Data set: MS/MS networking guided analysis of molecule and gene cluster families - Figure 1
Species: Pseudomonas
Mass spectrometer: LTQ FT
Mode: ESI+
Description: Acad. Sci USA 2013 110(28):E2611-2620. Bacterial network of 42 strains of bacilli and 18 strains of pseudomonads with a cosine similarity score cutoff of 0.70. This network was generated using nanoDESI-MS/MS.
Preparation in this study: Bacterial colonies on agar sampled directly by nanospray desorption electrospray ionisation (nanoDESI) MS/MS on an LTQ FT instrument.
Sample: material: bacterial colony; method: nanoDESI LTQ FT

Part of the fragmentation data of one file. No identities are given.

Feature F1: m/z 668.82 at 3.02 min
high, 50-100%: [649.3301, 650.2751]
mid, 10-50%: [535.3068, 538.3605, 539.4310, 540.4690, 552.2881, 553.3066, 554.2695, 570.5048, 596.4032, 623.3237, 624.2966, 625.3455, 631.3012, 651.3270, 658.4767]
low, 0-10%: [453.2586, 460.4470, 507.0964, 520.2868, 521.4257, 522.3535, 536.4105, 537.3026, 541.3865, 550.3193, 551.3606, 569.4188, 578.2610, 597.4463, 605.3627, 606.2871, 607.2792, 632.3316, 652.3219]

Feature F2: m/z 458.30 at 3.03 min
high, 50-100%: [439.2263, 440.2923]
mid, 10-50%: [245.1681, 398.4531, 401.4363, 422.2615, 441.2022]
low, 0-10%: [224.2684, 227.1831, 229.1808, 230.2531, 244.2780, 247.2196, 263.2526, 303.3211, 310.3415, 311.1924, 312.3408, 324.3188, 326.2228, 329.3004, 330.2361, 342.4219, 343.3015, 344.2714, 345.2928, 369.3862, 413.2963, 414.3278, 421.2757, 423.2419, 425.9337, 430.5249, 431.5229, 448.8416, 449.7260]

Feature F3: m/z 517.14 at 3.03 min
high, 50-100%: [208.2052, 499.2655]
mid, 10-50%: [288.2544, 310.0325, 345.3372, 365.2232, 385.2406, 386.1602, 387.1852, 388.3407, 399.2268, 401.1927, 402.2986, 426.4358, 445.1586, 498.2695, 500.3269, 508.6521]
low, 0-10%: [210.1909, 224.1845, 302.1680, 304.2148, 308.1275, 309.2408, 370.2236, 371.3060, 400.2322, 403.3410, 427.2299, 443.4113, 454.2234, 472.1880, 473.3038, 481.2590, 501.2465, 507.5024]

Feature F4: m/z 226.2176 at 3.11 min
high, 50-100%: [98.0166, 208.1955]
mid, 10-50%: [209.1869]
low, 0-10%: [80.9846, 99.0064]

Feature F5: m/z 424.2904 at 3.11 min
high, 50-100%: [148.1728, 232.2812, 246.2643, 248.2825, 264.2320]
mid, 10-50%: [234.2904, 249.2452, 270.3136, 327.2589, 378.3351, 380.3939, 396.3164, 406.3029, 407.3033]
low, 0-10%: [138.0216, 146.1350, 147.0753, 149.1449, 163.2101, 176.0500, 202.1754, 209.2211, 218.2632, 220.2449, 236.2922, 240.2538, 268.2081, 271.3316, 286.2559, 296.2029, 304.2620, 309.2267, 318.2591, 379.4415, 381.4435, 405.2455]

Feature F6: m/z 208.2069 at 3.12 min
high, 50-100%: [110.0060]
mid, 10-50%: [124.0456]
low, 0-10%: [69.0845, 82.0656, 84.0374, 93.0249, 96.0628, 122.1464, 123.0636, 180.1627]

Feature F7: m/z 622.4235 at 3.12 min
high, 50-100%: [208.2619]
mid, 10-50%: [413.3876, 414.4790, 604.3412]
low, 0-10%: [325.1326, 415.4715, 422.3059, 460.2198, 508.2720, 524.5028, 578.3018, 603.2638, 605.3683, 606.3989]

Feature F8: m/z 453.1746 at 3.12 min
high, 50-100%: [429.7484, 434.1718, 435.2379]
mid, 10-50%: [208.2526, 224.2663, 311.2560, 312.1932, 323.2560, 324.3310, 338.1914, 339.2913, 340.2861, 354.2545, 357.3235, 382.2992, 383.3242, 388.8055, 396.3494, 407.4303, 408.3344, 409.1791, 425.2935, 430.3856, 436.2984, 443.1455, 444.1705, 445.5345]
low, 0-10%: [156.1562, 254.2363, 255.0682, 257.1486, 305.1275, 329.1439, 341.1831, 381.2078, 422.4527]

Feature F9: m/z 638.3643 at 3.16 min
high, 50-100%: [422.3006, 620.3894]
mid, 10-50%: [208.2487, 246.2449, 247.2231, 316.2266, 324.3024, 325.2821, 330.3732, 378.3325, 379.3060, 408.3048, 409.3830, 417.3963, 423.3153, 424.3216, 429.3860, 430.4469, 460.3139, 510.2941, 541.2849, 592.5044, 594.4680, 595.4331, 610.3715, 619.4814, 621.3681]
low, 0-10%: [338.2571, 362.2744, 406.3765, 446.3017, 461.3384, 495.3077, 523.3226, 532.3718, 593.4523]

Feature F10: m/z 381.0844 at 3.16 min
high, 50-100%: [363.2488]
mid, 10-50%: [362.2366, 371.1571]
low, 0-10%: [156.1190, 165.9801, 195.2398, 199.1884, 208.2621, 213.2085, 215.1804, 218.9744, 226.1821, 249.2654, 252.1233, 253.0662, 266.2053, 267.2709, 268.3197, 273.3093, 281.3168, 283.1281, 284.2272, 291.7200, 315.9439, 321.2186, 322.3198, 323.2726, 334.1068, 337.1994, 344.1594, 345.2124, 364.2687, 365.1863, 372.0339, 372.9147, 373.9764]

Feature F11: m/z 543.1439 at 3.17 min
high, 50-100%: [524.2361, 525.2927, 526.3729]
mid, 10-50%: [310.1542, 332.2542, 357.3393, 368.2466, 381.2506, 395.3124, 396.4162, 409.2366, 410.3492, 411.3079, 415.3631, 423.4388, 425.5050, 427.2973, 428.3056, 429.2862, 430.1807, 431.2525, 498.3823, 499.3122, 500.3601, 527.2560, 533.1925, 534.1139]
low, 0-10%: [208.1221, 302.1588, 328.1859, 341.3567, 397.3108, 422.7292, 439.3316, 497.5726, 507.4364]

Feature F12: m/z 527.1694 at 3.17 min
high, 50-100%: [347.1564, 365.1335, 467.1810]
mid, 10-50%: [366.1853, 509.2312]
low, 0-10%: [185.0129, 203.1028, 305.2993, 348.2452, 407.1398, 437.3490, 468.1074, 508.4170, 510.3231]

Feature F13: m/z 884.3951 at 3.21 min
high, 50-100%: [586.2395, 840.3142]
mid, 10-50%: [528.1996, 839.6123, 865.4451, 866.3821]
low, 0-10%: [486.4482, 527.1362, 572.3539, 624.5102, 689.1355, 755.2365, 768.3700, 798.5131, 838.4476, 841.2168, 847.7092, 855.6014, 856.5005, 864.6730, 867.3541]

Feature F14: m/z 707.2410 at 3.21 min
high, 50-100%: [591.3258, 686.3151, 687.3334, 688.3365]
mid, 10-50%: [362.2732, 363.2451, 489.3772, 511.2115, 525.2332, 542.2633, 543.1786, 544.3914, 557.0194, 563.5775, 569.4257, 574.5626, 588.3157, 589.2268, 590.2228, 621.5079, 644.4618, 645.1358, 660.4226, 662.3572, 675.2817, 685.3599, 689.3554]
low, 0-10%: [475.5406, 535.2247, 572.2340, 575.6016, 577.3488, 585.4550, 586.1818, 622.4739, 669.6740]

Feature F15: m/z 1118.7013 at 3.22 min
high, 50-100%: [720.4489, 1005.4846]
mid, 10-50%: [637.4068, 721.4597, 990.4237, 1006.6259, 1100.5454, 1101.5914]
low, 0-10%: [524.3701, 607.3748, 818.4198, 819.5565, 835.4376, 846.4845, 874.4728, 877.5083, 892.4979, 893.5392, 959.4961, 960.5647, 972.4071, 973.5376, 987.5066, 991.6460, 1074.5490, 1102.6178]

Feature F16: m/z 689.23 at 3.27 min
high, 50-100%: [509.2074, 527.2526, 629.2123]
mid, 10-50%: [347.1361, 365.1194, 510.2596, 528.2584, 630.2261, 671.3434]
low, 0-10%: [348.1349, 366.1430, 467.2340, 547.4548, 548.5246, 569.1954, 669.4596, 670.5304, 672.3605]

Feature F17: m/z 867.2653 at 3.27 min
high, 50-100%: [705.3126, 807.1998, 848.3295]
mid, 10-50%: [525.0888, 543.2517, 652.3117, 687.1129, 704.6637, 706.3322, 737.7026, 808.3108, 821.4971, 822.4139, 838.5851, 847.4100, 849.3118, 850.4703]
low, 0-10%: [455.3013, 463.1122, 563.8112, 588.2863, 621.1427, 651.2319, 658.5493, 659.5693, 688.3186, 718.6488, 719.6725, 734.3547, 738.6683, 750.4600, 769.8204, 839.6992, 840.6859, 857.0818, 859.6185]

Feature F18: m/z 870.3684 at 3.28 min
high, 50-100%: [826.3120]
mid, 10-50%: [527.2446, 528.3401]
low, 0-10%: [572.2365, 784.4213, 809.2745, 851.4160, 852.3982]

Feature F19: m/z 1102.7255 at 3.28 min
high, 50-100%: [704.5181, 989.5402]
mid, 10-50%: [591.4304, 621.4541, 705.4938, 974.5297, 990.6587, 1084.6393, 1085.6494]
low, 0-10%: [478.4753, 508.3608, 545.4121, 592.4784, 622.5949, 647.5045, 802.4246, 819.4691, 830.5814, 858.4714, 861.5913, 876.4475, 877.6244, 943.5792, 944.5836, 956.5079, 971.6301, 972.5966, 975.5143, 1058.6438, 1074.5862, 1086.7344]

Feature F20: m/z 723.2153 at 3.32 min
high, 50-100%: [381.1894, 704.3881, 705.3350]
mid, 10-50%: [380.0804, 551.7690, 576.1480, 593.2861, 594.3552, 595.3453, 605.3776, 606.6364, 607.4111, 608.3728, 609.4160, 633.1443, 639.5087, 678.3923, 679.3458, 680.4042, 687.3165, 706.2626, 707.3248]
low, 0-10%: [494.3296, 557.3335, 559.3975, 561.4500, 575.2461, 577.2663, 591.2819, 592.3458, 603.4221, 652.3116, 661.0449, 688.2843, 694.3927, 696.1288]

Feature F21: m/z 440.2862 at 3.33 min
high, 50-100%: [312.1783]
mid, 10-50%: [224.2839, 313.3076, 422.3282, 423.2857]
low, 0-10%: [206.2577, 225.2034, 284.3013, 324.1432, 378.3495, 421.2109]

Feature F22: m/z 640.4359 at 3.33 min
high, 50-100%: [423.3422, 621.3291, 622.3435]
mid, 10-50%: [208.2289, 209.2528, 246.2653, 247.2799, 298.1987, 316.3219, 317.3054, 324.3013, 325.2286, 365.1514, 379.4354, 409.3774, 418.3289, 422.5114, 424.3975, 425.3542, 460.3026, 461.3126, 511.3407, 524.2745, 526.2805, 595.3813, 596.4180, 611.2360, 623.3260]
low, 0-10%: [215.1575, 326.2603, 378.4177, 496.2306, 506.2841, 510.4238, 525.3277, 593.4648]

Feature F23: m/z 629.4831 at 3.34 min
high, 50-100%: [422.3267]
mid, 10-50%: [413.4520, 423.3141, 532.4037, 533.5134]
low, 0-10%: [206.2493, 208.2289, 232.1980, 274.2154, 287.2583, 315.3348, 394.3703, 404.4396, 414.4392, 503.3786, 513.3694, 586.4382, 610.3105, 611.2930, 612.2921]

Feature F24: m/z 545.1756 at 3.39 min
high, 50-100%: [365.2321, 526.2970, 527.2976, 528.3076]
mid, 10-50%: [301.3039, 381.1637, 382.2307, 383.2657, 397.2200, 398.3566, 399.1576, 413.2283, 415.2537, 416.2848, 417.3489, 425.2970, 427.4550, 428.3463, 429.2580, 430.1592, 432.3074, 434.2376, 447.3250, 455.2888, 480.1981, 500.1797, 501.2437, 509.3186, 525.5809, 529.3192, 535.1727, 536.1581, 536.9857]
low, 0-10%: [363.1261, 431.2729, 439.1512]

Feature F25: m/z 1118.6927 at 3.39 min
high, 50-100%: [720.3988, 721.4764, 1006.6212]
mid, 10-50%: [638.4252, 722.3833, 991.5476, 1005.8127, 1007.5253, 1101.6122, 1102.5621]
low, 0-10%: [607.3997, 608.3992, 609.4896, 637.3853, 639.5070, 723.4277, 818.3915, 819.3997, 820.4731, 835.4861, 836.4778, 875.4967, 876.5519, 893.5177, 894.4396, 960.4934, 961.5682, 973.5166, 988.5570, 989.6661, 990.7450, 992.5374, 1008.5791, 1075.5884, 1100.8417, 1103.6062]

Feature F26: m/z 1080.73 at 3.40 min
high, 50-100%: [797.3727]
mid, 10-50%: [595.3428, 613.1381, 682.4614, 684.3427, 726.3414, 780.4831, 949.5181, 967.4346, 1062.4832, 1063.5428]
low, 0-10%: [355.2966, 482.2804, 556.2936, 599.4535, 649.4054, 664.4576, 665.4244, 666.3553, 690.3768, 708.4774, 779.3796, 798.4436, 803.5035, 815.4532, 821.2864, 836.2640, 839.4064, 932.3562, 950.2832, 952.4257, 1019.3209, 1044.5767, 1045.5815, 1052.5259, 1061.4465]

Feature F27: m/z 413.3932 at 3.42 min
high, 50-100%: [178.1713, 206.2054, 208.2269]
mid, 10-50%: [179.1791, 316.3768, 364.3104, 370.3884, 371.3897, 391.7048, 395.3251, 396.3224]
low, 0-10%: [203.1601, 207.2217, 209.2644, 218.1461, 226.2220, 232.2596, 244.2115, 246.2158, 282.1799, 283.2155, 284.2313, 286.2982, 297.2000, 298.3027, 300.2043, 301.2533, 309.8591, 315.1445, 324.1074, 368.3890, 369.6878, 385.4107, 392.4278, 394.2274, 397.4578]

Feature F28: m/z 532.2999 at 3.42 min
high, 50-100%: [415.3131]
mid, 10-50%: [224.1599, 416.3365, 418.4521, 487.2391, 513.2657, 514.2153, 515.2764]
low, 0-10%: [190.0369, 206.2023, 225.2360, 295.2767, 303.2775, 351.1277, 352.1959, 365.1713, 368.2724, 381.1390, 384.1867, 385.2159, 397.2594, 399.3171, 400.3722, 401.2024, 402.2900, 403.1547, 417.2636, 469.3195, 488.3439, 489.3310, 495.2608, 497.3214, 516.3502, 522.0738, 522.9254, 523.8156]

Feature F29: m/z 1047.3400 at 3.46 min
high, 50-100%: [543.2828, 1028.3206, 1029.4735]
mid, 10-50%: [564.3907, 571.7274, 591.4470, 628.4559, 704.3217, 705.5125, 717.3146, 731.5305, 832.3832, 835.8646, 839.9343, 874.5592, 884.2167, 885.3260, 886.2542, 918.0216, 918.6229, 919.5825, 926.3251, 928.1906, 932.3411, 933.3684, 965.4490, 973.9159, 978.9128, 984.1556, 1002.4349, 1003.4564, 1010.1216, 1012.5895, 1018.6086, 1030.5265, 1031.5748]

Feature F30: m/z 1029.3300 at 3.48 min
high, 50-100%: [867.1918, 969.2393]
mid, 10-50%: [705.2455, 849.3228, 970.3043]
low, 0-10%: [543.0736, 687.2355, 807.2114, 848.5615, 868.4120, 909.4467, 1010.3712, 1011.3289, 1012.4701]

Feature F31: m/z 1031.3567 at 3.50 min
high, 50-100%: [868.3330, 970.3104, 971.2723]
mid, 10-50%: [706.1954, 850.1722, 851.2330, 867.6002, 869.3265, 969.1921, 986.5026, 1012.4471]
low, 0-10%: [424.3229, 527.2727, 543.2323, 687.3387, 688.3430, 705.1553, 707.0527, 708.0958, 723.5377, 795.1681, 808.3165, 849.3070, 872.6165, 910.2515, 911.3027, 916.8131, 918.4268, 919.4934, 972.4226, 989.6592, 995.3929, 1000.4636, 1011.7184, 1013.5546, 1014.5078]

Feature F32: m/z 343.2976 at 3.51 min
high, 50-100%: [118.0348]
mid, 10-50%: [183.0939, 211.0665, 325.1878, 326.2764]
low, 0-10%: [169.1000, 197.1788, 212.0708, 213.1819, 215.1227, 224.2194, 226.1582, 226.9597, 228.1907, 229.1764, 230.0822, 232.9298, 244.2230, 245.1510, 246.2503, 247.2168, 253.2103, 254.2975, 268.1984, 269.1158, 279.0794, 283.2095, 284.2340, 294.9261, 298.1884, 307.3116, 324.1534, 327.3466, 333.3691, 334.3792, 335.3642]

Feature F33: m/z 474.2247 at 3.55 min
high, 50-100%: [455.3477, 456.2999]
mid, 10-50%: [208.2031, 224.2153, 226.2813, 244.1988, 245.2205, 248.2354, 343.2059, 345.2913, 346.3380, 357.1589, 360.2352, 399.2667, 429.2743, 430.4975, 431.3802, 438.2635, 447.4640, 457.2186]
low, 0-10%: [209.1779, 225.2400, 228.2720, 246.1535, 257.1036, 263.2183, 302.2146, 326.1814, 327.1786, 328.1275, 341.2374, 342.1946, 359.2991, 384.0219, 437.1098, 465.0967]

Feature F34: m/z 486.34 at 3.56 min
high, 50-100%: [208.2576, 224.2049]
mid, 10-50%: [225.2039, 441.3051, 467.2660, 468.2543, 469.2588]
low, 0-10%: [206.2219, 226.1836, 244.1674, 298.2585, 338.2608, 339.2960, 340.3612, 354.1973, 355.3306, 356.2440, 357.1808, 358.4125, 365.1238, 372.3300, 387.2428, 396.3378, 397.2044, 411.3603, 427.3178, 442.3366, 443.2682, 450.4737, 470.3790, 476.4592]

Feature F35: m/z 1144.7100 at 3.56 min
high, 50-100%: [720.3967, 1031.5071]
mid, 10-50%: [607.3666, 637.4051, 721.4527, 990.4595, 1032.6604, 1126.6021, 1127.5316]
low, 0-10%: [494.3345, 608.5349, 663.4431, 704.4966, 705.6118, 818.3719, 835.3929, 836.5199, 877.4298, 900.5016, 918.4822, 972.5623, 985.5729, 986.6072, 991.5059, 1013.4601, 1014.5554, 1099.3251, 1100.6168, 1116.6324, 1125.6229, 1128.6450]

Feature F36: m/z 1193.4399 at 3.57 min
high, 50-100%: [1030.2390, 1132.2441]
mid, 10-50%: [689.2179, 868.1704, 1012.2690, 1029.3142, 1031.3287, 1071.4916, 1072.3409, 1073.3442, 1133.2095, 1134.2274, 1173.9707]
low, 0-10%: [646.5767, 688.3215, 705.1894, 706.1465, 707.0723, 849.1610, 850.2267, 851.3168, 867.1554, 869.1542, 1011.1742, 1013.3776, 1032.3853, 1061.6738, 1074.4550, 1081.4596, 1110.7428, 1111.7509, 1131.2336, 1148.5751, 1174.6506, 1175.2614, 1176.0221]

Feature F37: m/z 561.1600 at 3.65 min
high, 50-100%: [503.5254, 542.2979, 543.3536]
mid, 10-50%: [398.1857, 413.2763, 418.2605, 432.4216, 441.2720, 445.2357, 446.2354, 447.0627, 471.2224, 480.5252, 497.1179, 516.2950, 525.3812, 544.4236, 550.9664, 551.8229]
low, 0-10%: [332.3546, 333.2936, 360.8421, 392.1745, 397.2173, 414.4214, 427.2660, 429.1901, 430.3387, 438.1497, 447.9170, 490.4566, 495.7094, 496.3235, 500.3581, 501.4113, 524.3234]

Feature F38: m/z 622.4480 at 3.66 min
high, 50-100%: [208.1747, 209.2550]
mid, 10-50%: [605.3250, 606.3378]
low, 0-10%: [325.1614, 490.3945, 495.3199, 496.3098, 507.2814, 508.2253, 509.1482, 510.3596, 526.2203, 579.1962, 588.4973, 607.2843, 608.4004]

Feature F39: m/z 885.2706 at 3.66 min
high, 50-100%: [586.2546, 840.3528]
mid, 10-50%: [528.2361, 587.3160, 841.3121, 842.3033, 866.3962, 867.4573]
low, 0-10%: [257.2743, 486.1637, 529.1709, 543.3838, 552.1925, 572.3308, 588.2950, 755.8436, 767.3059, 784.4368, 798.2689, 799.4614, 843.3636, 868.2634, 869.2494]

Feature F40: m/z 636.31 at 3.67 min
high, 50-100%: [429.4521, 617.3560, 618.4062]
mid, 10-50%: [427.3871, 428.4070, 430.4720, 507.4841, 508.4872, 520.3318, 538.5505, 591.3334, 592.3837, 619.3464]
low, 0-10%: [410.2249, 412.4660, 413.5096, 414.4243, 422.4564, 441.3728, 473.2822, 488.0607, 489.1953, 506.4108, 518.3263, 519.4539, 521.2836, 522.2422, 524.2889, 537.4577, 539.4436, 564.2701, 590.6381, 593.3927, 599.3732, 600.4962, 625.9991]
